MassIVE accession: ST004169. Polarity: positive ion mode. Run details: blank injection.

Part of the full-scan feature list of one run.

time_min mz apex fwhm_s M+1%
11.30 83.061 2.2e6 26 -
11.30 122.097 3.7e5 12 -
11.33 114.092 6.3e5 19 -
11.43 112.087 4.1e5 10 -
11.43 104.071 1.6e5 10 5
11.47 97.040 3.1e5 52 -
11.60 104.071 1.7e5 20 -
11.63 117.066 1.7e5 10 -
11.77 141.102 2.0e5 48 -
11.77 127.061 1.4e5 10 -
11.80 151.096 1.4e5 73 8
11.87 129.077 2.4e5 40 -
11.90 117.066 1.6e5 18 -
11.97 90.092 7.7e5 61 -
11.97 122.097 4.2e5 24 -
12.00 114.092 6.3e5 36 -
12.00 141.113 2.2e5 14 -
12.10 123.040 2.2e5 44 12
12.13 122.097 4.3e5 22 -
12.13 95.061 4.3e5 51 -
12.13 141.102 2.2e5 22 -
12.13 130.159 2.2e5 148 -
12.17 90.092 8.1e5 18 -
12.17 112.087 4.8e5 44 -
12.20 74.097 6.0e5 172 -
12.20 124.087 2.2e5 8 -
12.24 114.092 6.7e5 28 -
12.24 81.045 5.0e5 18 -
12.24 88.113 1.7e5 47 -
12.27 83.061 2.2e6 30 -
12.27 141.113 2.3e5 47 -
12.30 117.066 1.8e5 20 -
12.30 89.035 1.5e5 41 -
12.41 97.040 2.9e5 25 -
12.44 112.087 4.8e5 14 -
12.44 117.066 1.6e5 18 -
12.48 81.045 4.4e5 29 -
12.48 124.087 2.0e5 26 -
12.51 97.040 2.7e5 20 -
12.58 83.061 2.2e6 32 -
12.78 88.076 7.7e5 30 -
12.78 129.077 2.3e5 16 -
12.78 117.066 1.8e5 10 -
12.78 151.096 1.4e5 81 -
12.82 124.087 2.1e5 10 -
12.82 141.102 2.0e5 79 -
12.82 89.035 1.5e5 79 -
12.88 112.087 4.7e5 24 -
12.88 81.045 4.3e5 8 -
12.88 97.040 2.8e5 30 -
12.95 141.113 2.4e5 14 -
12.98 123.055 1.4e5 158 -
13.04 90.092 8.6e5 79 -
13.04 114.092 7.0e5 69 -
13.04 117.066 1.7e5 18 -
13.08 83.061 1.9e6 18 -
13.08 130.159 2.4e5 30 -
13.15 88.076 7.7e5 18 -
13.15 81.045 4.1e5 37 -
13.25 141.113 2.3e5 17 -
13.28 112.087 5.0e5 24 -
13.35 123.040 2.1e5 55 -
13.35 104.071 1.8e5 95 -
13.39 118.086 3.7e6 190 -
13.39 112.087 5.0e5 16 -
13.39 129.077 1.7e5 14 -
13.39 122.081 1.5e5 39 6
13.49 95.061 3.8e5 40 -
13.49 130.159 2.3e5 35 -
13.49 104.071 1.6e5 10 -
13.56 118.086 3.4e6 8 -
13.66 83.061 1.9e6 12 -
13.66 97.040 2.6e5 47 -
13.69 88.113 2.0e5 32 -
13.69 129.077 1.7e5 18 -
13.69 122.081 1.4e5 22 -
13.72 118.086 3.7e6 14 -
13.76 83.061 1.9e6 14 -
13.76 90.092 8.0e5 12 -
13.76 88.076 7.8e5 24 -
13.79 81.045 4.1e5 49 -
13.79 124.087 2.1e5 28 -
13.86 130.159 2.5e5 28 -
13.89 83.061 1.9e6 6 -
13.92 104.071 1.6e5 16 -
13.96 114.092 7.3e5 18 -
13.96 117.066 1.7e5 31 6
13.99 139.018 3.4e5 508 -
13.99 141.113 2.0e5 14 -
14.03 90.092 8.2e5 14 -
14.09 122.097 3.8e5 12 -
14.16 141.102 1.7e5 12 -
14.16 129.077 1.7e5 35 -
14.20 83.061 2.0e6 39 -
14.20 90.092 8.8e5 49 -
14.20 112.087 5.1e5 21 -
14.20 141.113 2.3e5 10 -
14.23 114.092 7.0e5 17 -
14.23 88.113 2.0e5 45 -
14.26 88.076 8.7e5 18 -
14.26 95.061 3.8e5 49 -
14.26 130.159 2.6e5 37 -
14.26 123.040 2.2e5 45 -
14.26 124.087 2.1e5 28 -
14.34 81.045 3.4e5 8 -
14.40 141.113 2.1e5 24 -
14.47 152.047 6.3e5 733 -
14.47 123.040 2.0e5 111 -
14.51 118.086 3.9e6 106 -
14.51 112.087 5.4e5 22 -
14.51 122.097 4.5e5 39 -
14.51 81.045 3.4e5 20 -
14.51 88.051 1.6e5 198 -
14.51 141.102 1.6e5 20 -
14.64 83.061 1.7e6 32 -
14.70 88.076 7.8e5 34 -
14.74 81.045 3.4e5 30 -
14.84 97.040 2.4e5 20 -
14.87 112.087 5.0e5 10 -
14.87 141.113 2.1e5 14 -
15.01 122.097 4.2e5 14 -
15.04 90.092 8.6e5 26 -
15.04 141.113 2.3e5 12 -
15.11 81.045 3.2e5 61 -
15.25 88.113 1.9e5 22 -
15.31 114.092 7.1e5 18 -
15.38 95.061 3.5e5 41 -
15.41 112.087 5.4e5 48 8
15.45 141.102 1.5e5 30 -
15.48 130.159 2.7e5 55 -
15.55 88.076 7.9e5 24 -
15.58 97.040 2.3e5 50 -
15.58 141.113 2.0e5 32 -
15.69 114.092 7.5e5 30 -
15.69 128.954 7.0e5 63 2
15.75 105.043 2.7e5 112 -
15.78 88.076 8.2e5 14 -
15.78 95.061 3.2e5 14 -
15.78 124.087 2.0e5 46 -
15.78 88.113 1.9e5 18 -
15.85 130.159 2.7e5 34 -
15.88 141.113 2.2e5 20 -
15.92 119.090 2.2e5 435 -
16.02 114.092 7.8e5 14 -
16.02 124.087 2.0e5 16 -
16.05 118.086 3.7e6 63 -
16.05 112.087 5.1e5 24 -
16.05 122.097 4.7e5 168 -
16.05 95.061 3.2e5 18 -
16.05 81.045 2.8e5 32 -
16.05 141.102 1.6e5 14 -
16.18 83.061 1.5e6 16 -
16.18 74.097 8.1e5 247 -
16.22 141.102 1.5e5 34 -
16.25 124.087 2.1e5 10 -
16.32 114.092 7.6e5 34 -
16.42 90.092 8.3e5 15 -
16.46 141.113 2.1e5 28 -
16.53 83.061 1.6e6 33 -
16.53 81.045 2.6e5 21 -
16.56 90.092 8.7e5 10 -
16.56 112.087 4.9e5 12 -
16.56 97.040 2.1e5 39 -
16.56 88.113 1.9e5 29 -
16.56 124.087 1.9e5 29 -
16.56 102.128 1.4e5 165 -
16.73 83.061 1.4e6 20 -
16.73 130.159 2.8e5 14 -
16.73 141.102 1.4e5 202 -
16.77 112.087 5.3e5 21 -
16.77 95.061 3.1e5 33 -
16.77 88.113 1.9e5 8 -
16.80 118.086 3.7e6 33 -
16.87 81.045 2.5e5 68 -
16.87 141.113 2.1e5 25 -
16.87 88.113 2.0e5 10 -
16.87 97.040 1.7e5 8 -
16.97 90.092 8.4e5 21 -
16.97 88.076 8.2e5 12 -
16.97 74.097 7.6e5 31 -
16.97 141.113 2.2e5 11 -
17.01 114.092 7.9e5 37 -
17.01 139.018 3.6e5 124 -
17.01 130.159 2.8e5 23 -
17.01 102.128 1.6e5 37 -
17.08 124.087 2.0e5 25 -
17.11 83.061 1.4e6 10 -
17.25 112.087 4.7e5 17 -
17.28 118.086 3.6e6 10 -
17.28 95.061 2.8e5 14 -
17.28 124.087 1.9e5 19 -
17.42 88.113 2.0e5 19 -
17.46 112.087 4.8e5 13 -
17.46 95.061 3.1e5 13 -
17.50 123.040 2.0e5 95 11
17.53 114.092 7.6e5 17 -
17.53 141.113 1.9e5 31 -
17.56 118.086 3.5e6 67 0
17.56 83.061 1.3e6 10 -
17.56 112.087 5.2e5 8 -
